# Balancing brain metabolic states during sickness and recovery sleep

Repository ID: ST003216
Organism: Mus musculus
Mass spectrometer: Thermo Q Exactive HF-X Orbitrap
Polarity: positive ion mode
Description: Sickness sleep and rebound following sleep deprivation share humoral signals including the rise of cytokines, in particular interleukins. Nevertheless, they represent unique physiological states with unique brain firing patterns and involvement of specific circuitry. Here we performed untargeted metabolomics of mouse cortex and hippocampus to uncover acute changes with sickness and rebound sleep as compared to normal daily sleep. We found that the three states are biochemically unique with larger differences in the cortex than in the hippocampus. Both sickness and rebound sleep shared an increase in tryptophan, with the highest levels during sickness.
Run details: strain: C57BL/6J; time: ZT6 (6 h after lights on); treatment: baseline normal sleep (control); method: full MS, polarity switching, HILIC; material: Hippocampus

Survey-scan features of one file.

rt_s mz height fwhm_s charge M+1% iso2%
1426 152.0818 2.9e5 6 - - -
1426 167.0927 2.6e5 9 - - -
1428 85.0760 2.4e6 5 - - -
1428 97.0760 4.0e5 7 - - -
1433 194.0845 3.2e6 18 - - -
1435 135.1015 3.2e6 62 - - -
1443 239.1388 4.9e6 32 - - -
1444 194.0845 3.5e6 14 - - -
1448 85.0760 1.6e6 5 - - -
1448 126.1026 2.7e5 11 - - -
1449 132.1019 1.4e6 54 - - -
1452 194.0846 3.5e6 7 - - -
1452 85.0760 1.3e6 5 - - -
1457 114.0662 2.4e6 57 - - -
1457 98.0713 1.7e6 6 - - -
1457 99.0553 1.1e6 7 - - -
1457 112.0869 7.5e5 7 - - -
1457 110.0713 6.3e5 7 - - -
1457 84.0556 6.0e5 7 - - -
1457 140.0818 5.6e5 7 - - -
1457 137.0822 3.8e5 6 - - -
1457 97.0761 3.7e5 7 - - -
1457 179.0927 2.7e5 10 - - -
1459 85.0760 2.1e6 7 - - -
1460 104.0706 4.7e6 93 - - -
1463 194.0845 3.6e6 9 - - -
1467 152.1281 1.6e6 83 - - -
1470 112.0870 1.2e6 5 - - -
1470 110.0713 8.2e5 9 - - -
1470 151.0980 6.1e5 8 - - -
1470 97.0761 5.9e5 5 - - -
1470 122.0713 5.9e5 9 - - -
1470 136.0870 5.3e5 6 - - -
1470 137.0822 4.5e5 9 - - -
1470 163.0979 4.1e5 8 - - -
1470 109.0761 3.3e5 5 - - -
1473 85.0760 1.1e6 5 - - -
1474 98.0713 9.0e5 5 - - -
1474 84.0556 4.4e5 10 - - -
1479 239.1389 5.0e6 25 - - -
1479 194.0846 4.0e6 15 - - -
1481 85.0760 9.7e5 5 - - -
1482 86.0600 1.0e6 38 - - -
1486 104.0706 5.1e6 22 - - -
1487 125.0709 3.9e6 88 - - -
1487 130.1590 2.9e6 101 - - -
1487 85.0760 1.6e6 6 - - -
1487 132.1019 1.5e6 10 - - -
1495 194.0846 4.1e6 5 - - -
1497 104.0706 4.9e6 10 - - -
1498 103.0866 7.8e5 13 - - -
1499 85.0760 2.8e6 6 1 3 -
1499 152.1281 1.7e6 11 - - -
1499 110.0713 6.2e5 9 - - -
1499 84.0556 4.9e5 10 - - -
1499 119.0815 4.2e5 10 - - -
1499 97.0760 3.2e5 7 - - -
1499 76.0393 2.8e5 9 - - -
1502 132.1019 1.5e6 40 - - -
1505 83.0603 1.7e6 101 - - -
1505 98.0713 1.2e6 10 - - -
1510 104.0706 5.4e6 10 - - -
1510 239.1389 4.8e6 42 - - -
1510 194.0846 4.4e6 18 - - -
1510 135.1015 3.4e6 85 - - -
1510 85.0760 2.7e6 5 - - -
1510 217.1070 2.4e6 220 - - -
1510 86.0600 9.6e5 18 - - -
1511 114.0662 2.2e6 35 - - -
1513 98.0713 1.0e6 7 - - -
1517 152.1282 1.7e6 15 - - -
1518 190.1073 1.9e6 135 - - -
1523 194.0846 4.4e6 8 - - -
1525 112.0869 9.3e5 5 - - -
1525 110.0713 7.0e5 5 - - -
1525 122.0713 4.8e5 5 - - -
1525 85.0760 4.6e5 5 - - -
1525 97.0760 3.8e5 5 - - -
1525 151.0980 3.7e5 11 - - -
1525 103.0866 3.2e5 7 - - -
1526 104.0706 5.3e6 15 - - -
1526 98.0713 9.9e5 11 - - -
1529 86.0600 1.1e6 11 - - -
1529 140.0819 5.4e5 10 - - -
1529 123.0665 4.9e5 7 - - -
1529 137.0822 4.3e5 10 - - -
1529 165.0772 4.1e5 6 - - -
1529 126.0662 3.6e5 8 - - -
1529 179.0928 3.5e5 8 - - -
1529 152.0818 3.1e5 5 - - -
1529 138.0662 2.9e5 8 - - -
1529 149.0822 2.6e5 10 - - -
1535 212.0985 5.2e5 6 - - -
1537 194.0845 4.4e6 11 - - -
1537 85.0759 2.1e6 5 - - -
1537 103.0865 6.2e5 8 - - -
1539 84.0556 4.4e5 10 - - -
1541 98.0712 1.4e6 7 - - -
1541 110.0712 5.8e5 8 - - -
1541 140.0818 5.0e5 7 - - -
1541 97.0760 3.4e5 8 - - -
1541 137.0822 3.3e5 8 - - -
1541 123.0665 3.3e5 5 - - -
1541 179.0928 3.0e5 9 - - -
1541 165.0771 2.7e5 8 - - -
1541 126.0662 2.6e5 11 - - -
1541 136.0869 2.6e5 7 - - -
1544 112.0869 3.6e5 6 - - -
1546 132.1019 1.3e6 18 - - -
1547 194.0845 4.4e6 10 - - -
1552 194.0845 4.6e6 10 - - -
1552 132.1019 1.3e6 11 - - -
1553 239.1388 4.7e6 21 - - -
1554 104.0705 5.4e6 9 - - -
